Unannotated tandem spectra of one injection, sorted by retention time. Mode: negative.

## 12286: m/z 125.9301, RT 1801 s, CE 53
     m/z (Th)    norm. int.
===========================
      61.7981           244
      67.8049           287
      69.7289           301
      73.7085           250
      75.2907           254
     125.9304           999

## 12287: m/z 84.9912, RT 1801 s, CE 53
     m/z (Th)    norm. int.
===========================
      56.4198           151
      59.2534           147
      72.5149           196
      75.0874           161
      84.9912           999

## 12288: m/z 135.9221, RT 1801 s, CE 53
     m/z (Th)    norm. int.
===========================
      61.9883           999
      77.0821            66
      79.9979            78
      91.9920           112
     109.0427           105
     121.9718            72

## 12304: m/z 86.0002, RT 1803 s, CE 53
     m/z (Th)    norm. int.
===========================
      53.3719            34
      60.8542            37
      65.1955            46
      74.3588            42
      80.1783            53
      86.0003           999

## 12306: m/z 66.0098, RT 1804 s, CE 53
     m/z (Th)    norm. int.
===========================
      66.0098           999

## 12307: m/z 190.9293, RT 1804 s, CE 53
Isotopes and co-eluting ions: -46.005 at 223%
     m/z (Th)    norm. int.
===========================
      51.9208           280
      58.9586           377
      61.9883           604
      65.0032           356
      87.9259           999
      92.9989           577
      95.9909           278
     102.0327           299
     102.9499           944

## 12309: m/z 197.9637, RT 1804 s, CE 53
     m/z (Th)    norm. int.
===========================
      57.0524            44
      57.0553            41
      61.9884           999
      68.9959           309
      91.9914            76
     103.9777            80
     160.8428            95
     162.8404           157

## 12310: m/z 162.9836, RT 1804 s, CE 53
     m/z (Th)    norm. int.
===========================
      61.9883           999
     118.9942            46

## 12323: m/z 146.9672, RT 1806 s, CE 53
     m/z (Th)    norm. int.
===========================
      61.9884           999

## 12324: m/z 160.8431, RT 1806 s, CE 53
     m/z (Th)    norm. int.
===========================
      68.9674            41
      91.9888            76
      91.9937            48
     160.8434           999

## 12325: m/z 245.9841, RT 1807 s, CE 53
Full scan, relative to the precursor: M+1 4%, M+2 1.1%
     m/z (Th)    norm. int.
===========================
      61.9883           999

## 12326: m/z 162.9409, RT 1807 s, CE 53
     m/z (Th)    norm. int.
===========================
      61.9884           999
     118.9944            55

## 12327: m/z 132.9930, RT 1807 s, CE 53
     m/z (Th)    norm. int.
===========================
      68.9958           999
      78.0674            50
      91.9118            47
      99.9263            52
     112.9873           180

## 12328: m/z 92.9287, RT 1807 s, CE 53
     m/z (Th)    norm. int.
===========================
      64.0066           224
      65.0145           999
      65.9078           149
      65.9984           336
      66.0097           237
      68.9784           158
      79.9845           151
      92.9288           385

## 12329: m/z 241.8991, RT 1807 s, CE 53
     m/z (Th)    norm. int.
===========================
      61.9883           382
      91.9900           108
     103.9215           999
     174.0214            82

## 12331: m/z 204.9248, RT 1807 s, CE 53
     m/z (Th)    norm. int.
===========================
      61.9884           999
      65.0486            55
     119.9489            78

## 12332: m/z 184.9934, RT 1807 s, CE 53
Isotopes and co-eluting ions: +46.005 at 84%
     m/z (Th)    norm. int.
===========================
      51.5118           102
      52.1983            98
      56.1749           105
      56.3607           115
      68.9959           999
      70.2227           107
      94.3005           139
     112.5829           135
     114.9914           214
     183.0991           130

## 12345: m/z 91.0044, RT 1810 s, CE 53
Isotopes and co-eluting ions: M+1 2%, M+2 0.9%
     m/z (Th)    norm. int.
===========================
      50.2729           807
      64.0241           999
      66.0428           804
      67.6827           782
      71.0504           885
      74.6874           817
      77.5821           885
      77.6549           763

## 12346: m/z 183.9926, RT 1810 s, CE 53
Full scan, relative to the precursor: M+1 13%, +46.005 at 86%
     m/z (Th)    norm. int.
===========================
      68.9958           999
      69.9992           479
     112.9869            87
     113.9902           211

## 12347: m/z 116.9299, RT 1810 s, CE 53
     m/z (Th)    norm. int.
===========================
      90.0106            34
      91.9900            39
      99.9269           999
     116.9301           576

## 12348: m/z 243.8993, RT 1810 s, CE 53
     m/z (Th)    norm. int.
===========================
      61.9884           999
      89.9266            69

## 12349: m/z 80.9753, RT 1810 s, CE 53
     m/z (Th)    norm. int.
===========================
      62.1275           999
      69.2164           803
      78.2817           778

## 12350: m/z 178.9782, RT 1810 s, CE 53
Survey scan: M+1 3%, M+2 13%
     m/z (Th)    norm. int.
===========================
      51.6942            66
      51.7748            52
      57.2284            63
      58.1653            54
      61.0274            55
      84.9913           999
      91.4306            64
     110.1692            72
     139.7698            69
     145.4355            80
     174.4135            77

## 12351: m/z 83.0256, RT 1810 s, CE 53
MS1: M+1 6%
     m/z (Th)    norm. int.
===========================
      55.6714            45
      56.8528            53
      60.6598            53
      64.0885            49
      69.5761            50
      75.7795            55
      83.0257           999

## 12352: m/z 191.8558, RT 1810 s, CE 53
     m/z (Th)    norm. int.
===========================
      61.9883           999
      69.0741            64
      91.9927            92
      92.9993            99
     145.8648           331
     163.8742           213
     170.0009            88

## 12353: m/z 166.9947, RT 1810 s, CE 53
     m/z (Th)    norm. int.
===========================
      51.4588            82
      57.5038            99
      68.9958           999
      91.9916           172
     102.7129           125
     115.2503           103

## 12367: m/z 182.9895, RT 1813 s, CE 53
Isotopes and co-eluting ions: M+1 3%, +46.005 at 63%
     m/z (Th)    norm. int.
===========================
      68.9958           999
     112.9871           290

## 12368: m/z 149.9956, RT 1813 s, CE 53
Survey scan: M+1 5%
     m/z (Th)    norm. int.
===========================
      76.0248           101
      91.9885           287
      91.9935           165
     106.0063           563
     149.9960           999

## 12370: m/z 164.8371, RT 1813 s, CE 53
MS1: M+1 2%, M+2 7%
     m/z (Th)    norm. int.
===========================
      61.9883           630
      91.9882           172
      91.9932           338
     164.8373           999

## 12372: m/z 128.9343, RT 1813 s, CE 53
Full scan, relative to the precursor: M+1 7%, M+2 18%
     m/z (Th)    norm. int.
===========================
      61.9884           105
      69.6152            84
      70.4669           101
      78.3956            91
      84.9436           999
      90.8489            87
      91.9894           111
     122.2929           108

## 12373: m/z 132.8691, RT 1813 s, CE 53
     m/z (Th)    norm. int.
===========================
      68.9958           999
      91.9907           101
     112.9870           145
     115.9220            58
     132.8692           455

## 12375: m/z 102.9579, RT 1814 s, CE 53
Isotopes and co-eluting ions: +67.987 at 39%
     m/z (Th)    norm. int.
===========================
      57.5345           287
      59.0138           290
      61.9884           999
      91.9909           389

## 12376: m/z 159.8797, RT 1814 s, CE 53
     m/z (Th)    norm. int.
===========================
      61.9883           999
      91.9918           215
      95.8988           139
     124.0113           149
     159.8802           238

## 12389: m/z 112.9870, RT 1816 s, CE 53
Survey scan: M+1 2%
     m/z (Th)    norm. int.
===========================
      68.9958           999
     112.9871            44

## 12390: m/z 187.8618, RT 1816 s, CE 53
     m/z (Th)    norm. int.
===========================
      61.9883           999
     141.8694           639
     159.8800           400
     187.8622            58

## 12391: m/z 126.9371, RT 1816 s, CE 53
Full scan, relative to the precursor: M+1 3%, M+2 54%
     m/z (Th)    norm. int.
===========================
      59.3375            44
      82.9466           999
      91.9903            87

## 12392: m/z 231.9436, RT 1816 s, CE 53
     m/z (Th)    norm. int.
===========================
      61.9883           999
      91.9903            43
      99.9268           140

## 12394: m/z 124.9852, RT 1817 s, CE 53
     m/z (Th)    norm. int.
===========================
      57.2050            30
      61.9883           999
      70.2160            33
      70.5627            33
      83.0252            36
      91.9898            46

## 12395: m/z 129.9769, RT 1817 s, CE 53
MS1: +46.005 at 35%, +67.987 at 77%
     m/z (Th)    norm. int.
===========================
      61.9883           999
      66.7264            42
      69.2764            37
     101.4278            36

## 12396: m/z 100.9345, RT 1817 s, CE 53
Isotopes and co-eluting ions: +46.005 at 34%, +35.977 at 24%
     m/z (Th)    norm. int.
===========================
      57.0676           454
      68.0356           394
      87.9686           431
      91.9920           494
     100.9350           999

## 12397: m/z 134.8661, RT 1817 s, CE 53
     m/z (Th)    norm. int.
===========================
      69.8904            89
      99.9265           221
     134.8664           999

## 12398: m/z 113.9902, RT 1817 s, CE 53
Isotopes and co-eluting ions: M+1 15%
     m/z (Th)    norm. int.
===========================
      53.7502           177
      67.4389           192
      68.9958           894
      69.9992           999
      80.9839           194

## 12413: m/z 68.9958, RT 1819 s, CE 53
     m/z (Th)    norm. int.
===========================
      50.9553           999
      55.7891           807
      57.4367           769

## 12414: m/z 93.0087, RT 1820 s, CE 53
     m/z (Th)    norm. int.
===========================
      56.9472            81
      64.0067           348
      65.0145           610
      65.9986           219
      93.0103           999

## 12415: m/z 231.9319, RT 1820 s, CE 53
     m/z (Th)    norm. int.
===========================
      61.9883           999
      91.9900            36
      99.9268           128
     115.9220            31
     146.9673            33

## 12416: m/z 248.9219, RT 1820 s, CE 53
     m/z (Th)    norm. int.
===========================
      61.9886           306
      68.9963            81
      99.9268           999
     116.9306            84
     119.8640            89
     158.0426            87

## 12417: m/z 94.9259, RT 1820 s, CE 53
     m/z (Th)    norm. int.
===========================
      51.3991           392
      54.7003           440
      57.7822           460
      58.4904           423
      73.1682           442
      80.8769           499
      91.9902           999
      94.9260           856

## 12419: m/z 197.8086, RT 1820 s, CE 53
     m/z (Th)    norm. int.
===========================
      61.9883           999
      68.9958           371
      91.9901           100
      92.1270            60
      96.9608            59
     103.9210            57
     112.9866            83
     160.8439            60
     162.8407           225
     186.7726            59
     193.0532            60
     197.8079            66

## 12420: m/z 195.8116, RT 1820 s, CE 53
     m/z (Th)    norm. int.
===========================
      57.0079           259
      61.9884           791
      82.0611           285
      91.9916           627
     111.9691           273
     160.8437           999

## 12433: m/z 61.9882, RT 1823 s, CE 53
     m/z (Th)    norm. int.
===========================
      61.9883           999

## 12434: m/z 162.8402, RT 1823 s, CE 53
     m/z (Th)    norm. int.
===========================
      61.9883           999
     118.9939            47
     162.8405           350

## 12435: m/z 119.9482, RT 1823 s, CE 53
     m/z (Th)    norm. int.
===========================
      61.9884           999

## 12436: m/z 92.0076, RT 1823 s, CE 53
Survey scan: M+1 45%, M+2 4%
     m/z (Th)    norm. int.
===========================
      50.1381           843
      51.2348           910
      54.6474           742
      59.6042           902
      61.6756           810
      74.5856           999
      78.5728           965

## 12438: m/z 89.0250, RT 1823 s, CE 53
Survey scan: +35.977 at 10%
     m/z (Th)    norm. int.
===========================
      81.9264           148
      89.0251           999

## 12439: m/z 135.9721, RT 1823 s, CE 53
     m/z (Th)    norm. int.
===========================
      61.9884           999
      91.9917            77
     116.0648            56
     124.9599            55
     135.9724           215

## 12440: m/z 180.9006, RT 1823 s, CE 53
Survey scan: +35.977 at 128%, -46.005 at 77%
     m/z (Th)    norm. int.
===========================
      55.9169           330
      82.1002           396
      83.0259           403
      92.9209           999

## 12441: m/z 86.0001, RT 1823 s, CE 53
     m/z (Th)    norm. int.
===========================
      58.4232           785
      64.9742           946
      65.1384           739
      70.3893           830
      74.6021           999
      78.6588           753

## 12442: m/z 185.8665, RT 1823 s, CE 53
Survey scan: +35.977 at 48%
     m/z (Th)    norm. int.
===========================
      61.9882           999
      91.9910           329
     139.8743           397
     139.9047           365

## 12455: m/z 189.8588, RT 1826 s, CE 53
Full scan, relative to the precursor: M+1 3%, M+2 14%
     m/z (Th)    norm. int.
===========================
      61.9883           999
      91.9904            43
     143.8665           496
     161.8770           355
     189.8591            36

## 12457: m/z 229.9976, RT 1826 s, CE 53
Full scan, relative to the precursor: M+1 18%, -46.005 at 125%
     m/z (Th)    norm. int.
===========================
      68.9959           999
      69.9992           356
      80.9545            31
      91.9890            34
     112.9868           175
     113.9903           159
     182.9890            32
     183.9929            66

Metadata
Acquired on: Thermo Q Exactive Orbitrap
Study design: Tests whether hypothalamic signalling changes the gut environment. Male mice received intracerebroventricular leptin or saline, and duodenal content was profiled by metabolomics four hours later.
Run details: run type: blank
Study: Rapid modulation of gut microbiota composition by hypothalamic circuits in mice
